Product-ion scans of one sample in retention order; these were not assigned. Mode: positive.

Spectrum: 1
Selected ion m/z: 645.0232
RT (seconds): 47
645.023   100 | 614.936   21 | 568.794   27 | 561.691   27 | 501.913   20 |
497.720   22 | 489.079   21 | 290.894   25 | 215.032   19 | 82.947   25

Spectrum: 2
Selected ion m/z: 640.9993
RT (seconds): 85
640.995   58 | 635.691   46 | 624.954   42 | 602.018   100 | 580.337   42 |
542.021   51 | 482.795   42 | 455.999   65 | 371.963   39 | 337.209   49

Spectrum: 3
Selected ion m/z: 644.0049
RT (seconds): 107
644.009   100 | 641.997   5 | 641.004   12 | 640.639   4 | 602.011   8 |
576.441   5 | 478.659   4 | 341.892   5 | 327.922   4 | 284.845   4

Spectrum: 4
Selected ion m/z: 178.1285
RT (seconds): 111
159.969   28 | 155.979   41 | 154.939   49 | 119.049   100 | 91.055   77

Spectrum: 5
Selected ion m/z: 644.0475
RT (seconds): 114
641.490   46 | 641.010   87 | 602.016   100 | 587.265   48 | 527.798   54 |
505.953   48 | 467.910   60 | 373.967   54 | 329.068   71 | 288.825   73

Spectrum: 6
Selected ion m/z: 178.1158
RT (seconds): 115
153.976   21 | 149.010   16 | 144.069   36 | 128.950   18 | 119.049   100 |
91.055   62

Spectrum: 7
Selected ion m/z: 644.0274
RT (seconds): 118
640.998   100 | 601.938   40 | 590.399   36 | 552.832   33 | 538.937   26 |
375.792   36 | 338.983   28 | 318.001   35 | 260.978   26 | 238.893   23

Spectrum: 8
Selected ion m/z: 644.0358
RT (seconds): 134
633.977   30 | 602.880   29 | 602.032   100 | 579.640   47 | 574.683   37 |
563.820   38 | 543.008   30 | 468.979   58 | 358.914   35 | 296.087   34

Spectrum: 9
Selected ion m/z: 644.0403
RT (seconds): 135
642.013   63 | 615.775   66 | 595.821   56 | 583.590   78 | 559.037   100 |
517.721   71 | 324.985   54 | 320.977   76 | 276.994   63 | 262.035   61

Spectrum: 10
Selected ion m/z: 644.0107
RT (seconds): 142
644.009   100 | 641.015   17 | 619.984   9 | 617.953   8 | 611.068   7 |
601.033   7 | 571.873   10 | 355.208   8 | 269.940   8 | 248.916   7

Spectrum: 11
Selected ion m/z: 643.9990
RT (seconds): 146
644.009   100 | 641.010   17 | 602.142   6 | 602.031   8 | 583.039   7 |
549.207   9 | 490.187   6 | 455.989   7 | 455.197   7 | 448.870   6

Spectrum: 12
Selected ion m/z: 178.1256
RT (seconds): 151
178.123   100 | 155.968   5 | 145.932   5 | 144.979   5 | 121.009   8 |
119.050   17

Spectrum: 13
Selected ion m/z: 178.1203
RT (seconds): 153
178.124   100 | 170.978   6 | 159.059   11 | 154.963   6 | 137.013   6 |
136.067   9 | 130.996   7 | 119.047   22

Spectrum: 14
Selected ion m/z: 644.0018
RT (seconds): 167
644.011   100 | 640.995   12 | 633.850   10 | 609.066   9 | 598.858   10 |
589.882   11 | 574.232   9 | 541.006   11 | 358.837   8 | 227.920   9

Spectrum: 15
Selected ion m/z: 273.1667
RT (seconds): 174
273.168   100 | 254.249   10 | 238.894   8 | 234.958   8 | 221.937   11 |
213.112   7 | 212.085   10 | 205.083   7 | 200.966   11 | 199.034   9

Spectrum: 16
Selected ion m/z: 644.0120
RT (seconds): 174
644.003   100 | 601.984   8 | 517.858   7 | 481.989   8 | 480.161   7 |
318.914   7 | 311.949   7 | 233.011   9 | 232.230   12 | 165.049   8

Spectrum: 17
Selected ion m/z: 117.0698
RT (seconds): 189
94.944   88 | 94.006   100

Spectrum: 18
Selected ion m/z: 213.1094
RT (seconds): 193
213.110   100 | 208.011   6 | 195.166   7 | 184.016   5 | 177.126   8 |
131.929   12 | 125.106   13

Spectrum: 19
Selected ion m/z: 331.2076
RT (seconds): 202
331.209   100 | 329.198   19 | 291.044   3 | 266.851   3 | 260.893   2 |
227.201   2 | 209.062   3 | 206.105   3 | 135.082   5 | 116.976   3

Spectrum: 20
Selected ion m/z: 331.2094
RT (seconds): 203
331.208   100 | 329.195   19 | 308.214   3 | 288.876   4 | 285.932   4 |
272.870   4 | 269.100   3 | 203.003   3 | 192.861   6 | 134.017   5

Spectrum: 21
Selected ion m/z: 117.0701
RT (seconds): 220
117.068   55 | 115.051   100

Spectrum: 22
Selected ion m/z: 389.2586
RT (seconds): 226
387.234   100 | 387.031   46 | 366.013   37 | 330.335   33 | 264.931   31 |
230.943   35 | 190.152   43 | 187.031   26 | 175.119   34 | 141.088   40

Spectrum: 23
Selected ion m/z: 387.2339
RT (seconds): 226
387.236   100 | 347.014   15 | 343.020   12 | 338.860   11 | 329.898   14 |
325.073   11 | 214.929   12 | 195.150   16 | 165.091   14 | 80.946   12

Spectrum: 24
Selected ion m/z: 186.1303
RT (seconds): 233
181.126   26 | 180.944   6 | 163.116   100 | 149.141   8 | 140.105   8 |
131.086   7 | 128.097   8 | 127.093   9 | 115.057   6 | 107.053   6

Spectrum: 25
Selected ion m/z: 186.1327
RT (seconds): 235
186.131   12 | 181.124   28 | 181.013   12 | 163.116   100 | 147.095   6 |
145.104   11 | 127.092   12 | 89.040   4 | 79.019   7 | 75.025   7

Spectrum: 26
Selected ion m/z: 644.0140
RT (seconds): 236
644.012   100 | 641.011   9 | 635.334   10 | 624.968   11 | 619.307   8 |
553.836   10 | 420.994   10 | 357.035   8 | 253.041   8 | 184.927   11

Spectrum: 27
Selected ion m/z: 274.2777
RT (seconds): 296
274.274   100 | 257.265   6 | 211.082   11 | 163.151   13 | 142.074   8 |
111.083   6 | 106.090   10 | 92.059   8

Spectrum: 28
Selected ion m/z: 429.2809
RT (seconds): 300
429.285   100 | 424.007   7 | 381.115   10 | 289.947   8 | 280.791   12 |
257.952   8 | 171.045   8 | 166.986   8 | 164.041   9 | 150.059   10

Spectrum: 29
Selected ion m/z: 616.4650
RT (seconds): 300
616.470   66 | 477.994   49 | 475.991   50 | 393.974   58 | 331.003   54 |
274.931   49 | 254.923   55 | 246.922   100 | 245.935   78 | 243.941   54

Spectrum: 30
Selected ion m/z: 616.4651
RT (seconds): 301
540.001   95 | 538.005   55 | 455.981   64 | 393.977   100 | 274.933   56 |
268.924   55 | 245.935   99 | 243.943   56 | 227.927   74 | 210.920   55

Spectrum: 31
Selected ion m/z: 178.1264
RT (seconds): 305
178.123   100 | 119.087   10 | 119.051   39

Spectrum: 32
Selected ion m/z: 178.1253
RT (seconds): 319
178.123   100 | 154.940   8 | 131.073   9 | 120.054   10 | 119.050   12 |
114.966   8 | 76.037   7

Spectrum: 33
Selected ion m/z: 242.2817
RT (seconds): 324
242.285   100 | 221.135   10 | 202.104   5 | 188.917   5 | 112.954   4 |
85.101   7

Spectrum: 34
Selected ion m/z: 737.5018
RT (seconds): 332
737.507   100 | 722.259   6 | 695.994   6 | 694.519   6 | 662.695   7 |
429.235   6 | 395.293   9 | 392.068   6 | 383.033   9 | 117.069   6

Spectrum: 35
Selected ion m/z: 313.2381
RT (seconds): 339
311.214   71 | 279.233   32 | 270.285   58 | 267.233   100 | 263.862   31 |
203.113   35

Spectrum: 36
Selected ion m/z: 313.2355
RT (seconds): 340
313.234   100 | 307.990   8 | 297.238   10 | 279.191   10 | 198.998   8 |
168.075   7 | 151.150   12 | 149.024   8 | 85.030   9 | 83.086   7

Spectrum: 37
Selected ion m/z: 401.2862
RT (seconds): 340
401.289   100 | 399.279   9 | 378.013   7 | 367.006   13 | 356.981   7 |
297.120   8 | 143.011   7 | 133.966   16 | 127.022   7 | 113.959   6

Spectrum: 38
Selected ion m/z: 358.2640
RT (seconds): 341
358.267   100 | 341.246   18 | 315.271   20 | 297.116   14 | 279.006   19 |
268.285   22 | 226.999   19 | 150.132   13 | 129.070   15 | 78.005   13

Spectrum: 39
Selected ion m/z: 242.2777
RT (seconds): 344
226.193   100 | 199.887   100 | 186.133   75

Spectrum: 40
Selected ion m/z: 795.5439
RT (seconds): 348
795.552   100 | 772.974   5 | 756.078   7 | 477.209   5 | 459.017   6 |
310.179   8 | 304.116   5 | 296.883   6 | 149.928   6 | 111.078   5

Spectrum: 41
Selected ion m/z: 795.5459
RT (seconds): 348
795.550   100 | 791.617   5 | 749.844   3 | 720.181   5 | 592.114   4 |
526.639   4 | 236.114   5 | 179.070   5 | 118.073   4 | 83.041   5

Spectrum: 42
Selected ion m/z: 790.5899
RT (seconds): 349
790.599   100 | 768.980   39 | 685.990   33 | 596.053   40 | 419.273   33 |
291.228   36 | 233.175   42 | 175.131   100 | 154.979   37 | 117.084   57

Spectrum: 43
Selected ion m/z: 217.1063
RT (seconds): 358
217.105   100 | 183.028   6 | 182.915   6 | 173.126   5 | 151.937   6 |
134.009   6 | 133.932   8

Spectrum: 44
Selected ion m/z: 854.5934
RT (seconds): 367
854.590   100 | 810.936   16 | 728.479   12 | 555.147   10 | 462.879   10 |
336.207   14 | 304.138   16 | 263.016   15 | 197.129   11 | 125.056   11

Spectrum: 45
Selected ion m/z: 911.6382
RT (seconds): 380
911.625   100 | 907.691   11 | 904.115   7 | 853.620   8 | 818.888   9 |
679.461   6 | 542.969   7 | 362.985   6 | 255.234   6 | 101.063   6

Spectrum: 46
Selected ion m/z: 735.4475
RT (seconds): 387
735.452   100 | 733.360   11 | 692.997   7 | 690.441   8 | 358.727   7 |
339.288   8 | 168.076   11 | 143.045   8 | 124.087   12 | 113.111   8

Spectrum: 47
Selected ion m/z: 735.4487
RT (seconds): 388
735.453   100 | 689.450   10 | 631.411   7 | 582.372   7 | 535.084   8 |
336.875   11 | 223.141   11 | 184.068   8 | 170.023   7 | 87.046   8

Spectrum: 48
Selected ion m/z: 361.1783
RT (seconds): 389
361.178   100 | 359.228   4 | 341.255   11 | 264.065   7 | 252.239   4 |
243.962   5 | 225.165   4 | 133.031   4 | 80.946   4 | 78.008   5

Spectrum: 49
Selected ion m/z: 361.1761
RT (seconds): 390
361.177   100 | 359.282   4 | 359.224   6 | 341.248   6 | 228.940   5 |
169.067   7 | 168.078   7 | 147.119   7 | 133.019   4 | 131.070   5

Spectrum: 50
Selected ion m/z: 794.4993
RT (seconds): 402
794.492   100 | 748.493   44 | 747.473   35 | 634.646   31 | 559.367   31 |
387.144   43 | 319.217   27 | 214.011   26 | 183.061   25 | 120.021   28

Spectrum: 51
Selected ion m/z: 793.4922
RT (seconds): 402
793.502   100 | 790.552   10 | 779.518   8 | 747.482   9 | 747.443   8 |
702.506   12 | 689.478   9 | 605.585   10 | 581.858   10 | 225.022   8

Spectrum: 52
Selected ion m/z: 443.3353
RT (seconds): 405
407.255   79 | 357.132   97 | 284.833   97 | 243.050   100 | 230.050   58 |
174.140   88

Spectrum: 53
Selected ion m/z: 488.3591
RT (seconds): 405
486.185   46 | 485.365   49 | 420.184   61 | 335.254   100 | 293.211   83 |
292.096   39 | 236.140   93 | 225.149   98 | 188.955   63 | 124.088   88

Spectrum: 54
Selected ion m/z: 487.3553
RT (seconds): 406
487.363   100 | 485.421   6 | 482.923   8 | 417.143   6 | 369.803   5 |
310.142   7 | 279.206   6 | 213.991   8 | 186.028   10 | 80.946   9

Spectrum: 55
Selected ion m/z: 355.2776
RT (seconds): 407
355.282   100 | 331.803   5 | 331.303   25 | 237.094   4 | 218.007   4 |
179.895   4 | 149.102   4 | 115.055   4 | 96.018   4 | 75.028   4

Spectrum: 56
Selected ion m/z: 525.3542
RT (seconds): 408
525.351   100 | 522.716   9 | 509.406   12 | 489.886   9 | 467.294   10 |
327.202   9 | 177.112   9 | 157.101   9 | 133.089   9 | 89.060   10

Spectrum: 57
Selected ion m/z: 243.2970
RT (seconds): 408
135.111   8 | 130.092   9 | 85.101   100 | 83.040   11

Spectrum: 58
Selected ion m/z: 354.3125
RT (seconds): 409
331.827   16 | 331.301   100 | 326.874   17 | 295.148   16 | 251.062   25 |
230.144   16 | 131.087   36 | 98.104   26 | 77.006   19 | 75.025   16

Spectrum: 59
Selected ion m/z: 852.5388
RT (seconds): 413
852.539   100 | 850.921   15 | 833.504   13 | 806.537   14 | 805.514   16 |
747.480   16 | 471.898   13 | 406.027   16 | 295.009   13 | 87.043   13

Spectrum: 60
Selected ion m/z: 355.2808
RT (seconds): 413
355.281   100 | 335.151   7 | 331.304   24 | 313.295   7 | 183.078   7 |
131.089   10 | 99.062   7 | 89.041   10 | 85.049   7 | 82.945   7

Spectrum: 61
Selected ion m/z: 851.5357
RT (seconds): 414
851.527   100 | 847.611   10 | 807.529   12 | 805.523   16 | 519.030   9 |
450.332   11 | 426.939   11 | 313.268   11 | 270.975   10 | 87.039   10

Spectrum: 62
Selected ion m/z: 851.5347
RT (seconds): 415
851.538   100 | 847.596   12 | 806.531   14 | 805.527   15 | 305.253   9 |
299.262   13 | 285.237   8 | 252.963   8 | 241.103   8 | 184.069   7

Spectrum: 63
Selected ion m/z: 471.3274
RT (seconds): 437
471.329   100 | 468.315   5 | 466.349   5 | 464.138   12 | 453.299   6 |
411.301   5 | 353.255   5 | 205.086   7 | 162.137   8 | 109.056   5

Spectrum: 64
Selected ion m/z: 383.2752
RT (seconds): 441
383.277   100 | 381.225   14 | 363.321   7 | 363.177   8 | 362.785   6 |
342.862   9 | 338.350   6 | 284.816   5

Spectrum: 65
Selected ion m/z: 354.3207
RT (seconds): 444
354.320   52 | 349.316   27 | 338.349   11 | 332.309   12 | 331.303   100 |
313.291   15 | 144.103   10 | 117.073   21 | 101.042   12 | 99.117   10

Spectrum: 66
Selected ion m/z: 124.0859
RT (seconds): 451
124.085   100 | 83.059   5

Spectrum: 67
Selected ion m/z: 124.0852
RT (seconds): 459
124.087   100 | 90.948   3

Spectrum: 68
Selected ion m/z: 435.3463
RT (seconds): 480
433.304   13 | 433.250   16 | 432.343   7 | 267.174   12 | 189.076   10 |
182.956   6 | 116.993   27 | 98.984   100

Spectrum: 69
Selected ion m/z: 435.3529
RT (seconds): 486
433.296   14 | 329.195   5 | 267.170   14 | 233.015   6 | 214.984   4 |
164.989   5 | 116.993   15 | 113.131   5 | 113.104   7 | 98.983   100

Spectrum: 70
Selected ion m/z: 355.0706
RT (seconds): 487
349.314   17 | 332.301   18 | 331.304   100 | 314.308   14 | 313.292   33 |
285.004   12 | 267.264   12 | 149.098   12 | 117.072   15 | 113.131   15

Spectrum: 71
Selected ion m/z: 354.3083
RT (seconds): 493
354.313   26 | 349.319   13 | 332.314   12 | 331.303   100 | 313.290   21 |
147.084   23 | 138.101   10 | 131.089   16 | 103.965   12 | 95.016   10

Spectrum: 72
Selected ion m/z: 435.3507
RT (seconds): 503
433.291   6 | 364.318   7 | 285.187   6 | 267.180   12 | 247.007   6 |
178.976   5 | 170.209   8 | 157.132   7 | 116.995   20 | 98.983   100

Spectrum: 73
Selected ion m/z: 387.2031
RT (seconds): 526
387.199   100 | 385.301   13 | 385.255   25 | 385.191   11 | 342.203   10 |
341.188   8 | 340.354   9 | 326.144   8 | 246.726   12 | 204.154   10

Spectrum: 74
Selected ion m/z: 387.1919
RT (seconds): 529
385.295   79 | 385.254   100 | 343.261   25 | 341.198   63 | 339.357   26 |
299.058   27 | 283.155   25 | 227.039   27 | 173.139   27 | 163.146   25

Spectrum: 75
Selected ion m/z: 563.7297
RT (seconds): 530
561.414   18 | 561.325   98 | 327.333   20 | 311.314   28 | 310.309   100 |
309.329   41 | 282.279   57 | 281.293   38 | 244.163   18 | 117.090   33

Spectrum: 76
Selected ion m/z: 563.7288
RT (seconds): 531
561.325   100 | 560.393   28 | 327.334   27 | 311.307   26 | 310.313   89 |
309.325   20 | 299.308   42 | 283.280   23 | 282.280   76 | 215.144   20

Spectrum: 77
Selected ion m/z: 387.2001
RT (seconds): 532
387.200   100 | 385.279   22 | 341.208   9 | 339.347   7 | 315.162   7 |
214.970   9 | 189.160   7 | 173.078   7 | 139.110   7 | 80.948   8

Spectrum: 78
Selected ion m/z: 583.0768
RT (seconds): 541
581.377   62 | 580.559   69 | 446.286   64 | 429.282   60 | 324.289   98 |
244.167   67 | 215.146   67 | 186.096   69 | 117.093   100 | 87.041   90

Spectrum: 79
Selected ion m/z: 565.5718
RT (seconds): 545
565.567   100 | 328.341   5 | 327.336   15 | 311.314   18 | 310.311   66 |
309.326   14 | 299.307   15 | 283.282   14 | 282.280   70 | 281.295   13

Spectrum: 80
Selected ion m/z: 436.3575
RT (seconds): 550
392.349   2 | 285.184   2 | 135.086   2 | 116.993   13 | 98.984   100

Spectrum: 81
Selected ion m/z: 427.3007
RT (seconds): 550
425.377   64 | 425.290   52 | 351.825   50 | 291.197   59 | 265.255   55 |
257.094   52 | 195.107   66 | 167.069   100 | 151.079   59 | 147.116   77

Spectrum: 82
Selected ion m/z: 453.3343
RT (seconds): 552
453.332   100 | 451.163   3 | 383.236   3 | 287.112   3 | 285.212   2 |
188.042   4 | 187.036   54 | 98.987   3 | 97.038   3 | 84.081   3

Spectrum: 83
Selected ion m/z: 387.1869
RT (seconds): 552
385.262   100 | 385.178   38 | 341.182   52 | 339.341   29 | 327.088   21 |
297.084   24 | 195.121   25 | 181.085   33 | 147.121   25 | 86.058   58

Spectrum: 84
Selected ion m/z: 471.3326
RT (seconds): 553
471.330   100 | 452.351   11 | 424.742   6 | 409.433   10 | 409.217   11 |
406.870   8 | 363.177   7 | 287.000   6 | 231.207   10 | 87.047   6

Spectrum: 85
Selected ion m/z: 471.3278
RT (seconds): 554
471.331   100 | 469.472   10 | 469.350   8 | 469.300   9 | 453.474   8 |
423.328   7 | 214.139   11 | 123.115   6 | 117.001   10 | 99.071   7

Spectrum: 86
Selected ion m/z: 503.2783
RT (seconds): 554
503.284   100 | 501.369   8 | 501.335   10 | 458.290   6 | 457.279   18 |
447.242   5 | 431.354   6 | 323.241   8 | 169.099   7 | 168.079   8

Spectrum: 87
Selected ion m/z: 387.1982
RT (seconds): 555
387.199   100 | 385.256   22 | 342.187   5 | 339.348   6 | 338.348   10 |
297.186   5 | 225.151   7 | 208.910   6 | 190.897   7 | 90.977   7

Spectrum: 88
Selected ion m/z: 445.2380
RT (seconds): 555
445.242   100 | 443.331   35 | 443.292   10 | 442.305   7 | 400.218   7 |
249.253   6 | 237.068   7 | 193.094   10 | 95.083   9 | 85.063   9

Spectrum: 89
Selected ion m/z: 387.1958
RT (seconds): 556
387.199   100 | 385.259   19 | 385.172   10 | 341.194   7 | 284.154   6 |
225.041   6 | 219.094   5 | 206.983   6 | 151.147   5 | 80.948   14

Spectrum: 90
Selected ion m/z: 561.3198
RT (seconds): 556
561.325   81 | 559.520   9 | 559.464   8 | 559.386   100 | 404.137   7 |
327.347   17 | 310.311   36 | 309.320   7 | 299.315   12 | 282.279   45

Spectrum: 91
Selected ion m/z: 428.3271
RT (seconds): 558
425.351   41 | 367.280   55 | 329.089   49 | 294.818   53 | 225.210   59 |
206.193   65 | 165.049   41 | 119.074   47 | 90.975   100 | 87.055   73

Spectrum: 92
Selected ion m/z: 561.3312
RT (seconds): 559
561.328   91 | 559.510   30 | 559.380   100 | 515.323   22 | 310.311   56 |
309.324   10 | 299.298   8 | 282.279   51 | 212.101   7 | 140.958   7

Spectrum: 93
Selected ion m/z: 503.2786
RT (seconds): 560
503.280   100 | 501.385   9 | 501.339   8 | 457.273   7 | 368.993   6 |
337.087   5 | 321.253   7 | 286.810   6 | 278.263   6 | 238.224   7

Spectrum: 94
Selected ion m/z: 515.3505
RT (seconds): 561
515.354   100 | 513.511   7 | 513.484   7 | 512.502   10 | 469.321   6 |
419.321   7 | 390.678   6 | 372.237   6 | 278.295   6 | 190.898   7

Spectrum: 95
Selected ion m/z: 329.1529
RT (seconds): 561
327.255   36 | 327.219   44 | 287.177   66 | 283.151   100 | 249.777   47 |
228.874   37 | 211.058   39 | 204.990   53 | 162.906   71 | 80.953   58

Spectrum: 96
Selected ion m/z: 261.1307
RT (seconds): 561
261.131   100 | 246.156   10 | 243.136   5 | 155.061   7 | 147.118   6 |
137.066   11

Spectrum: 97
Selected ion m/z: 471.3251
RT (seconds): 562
471.326   100 | 449.307   7 | 421.298   6 | 363.677   6 | 354.270   7 |
269.144   6 | 235.979   9 | 199.058   6 | 190.893   5 | 103.036   9

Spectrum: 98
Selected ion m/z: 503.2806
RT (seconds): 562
503.279   100 | 501.372   10 | 500.487   8 | 485.342   6 | 457.279   27 |
341.190   6 | 329.202   6 | 319.133   6 | 254.122   7 | 162.902   7

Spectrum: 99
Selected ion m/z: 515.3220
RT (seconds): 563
513.480   46 | 512.503   100 | 512.384   68 | 486.266   40 | 283.261   59 |
257.877   33 | 213.229   48 | 208.910   38 | 190.902   32 | 188.901   37

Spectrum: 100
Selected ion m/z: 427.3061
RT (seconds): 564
425.207   58 | 425.162   64 | 408.394   58 | 408.335   81 | 384.957   69 |
299.311   86 | 291.301   56 | 254.250   72 | 239.126   64 | 199.134   100

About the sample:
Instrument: maXis
Study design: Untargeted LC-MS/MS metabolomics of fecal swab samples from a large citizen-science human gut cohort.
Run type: blank
Data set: AmericanGut3K dataset
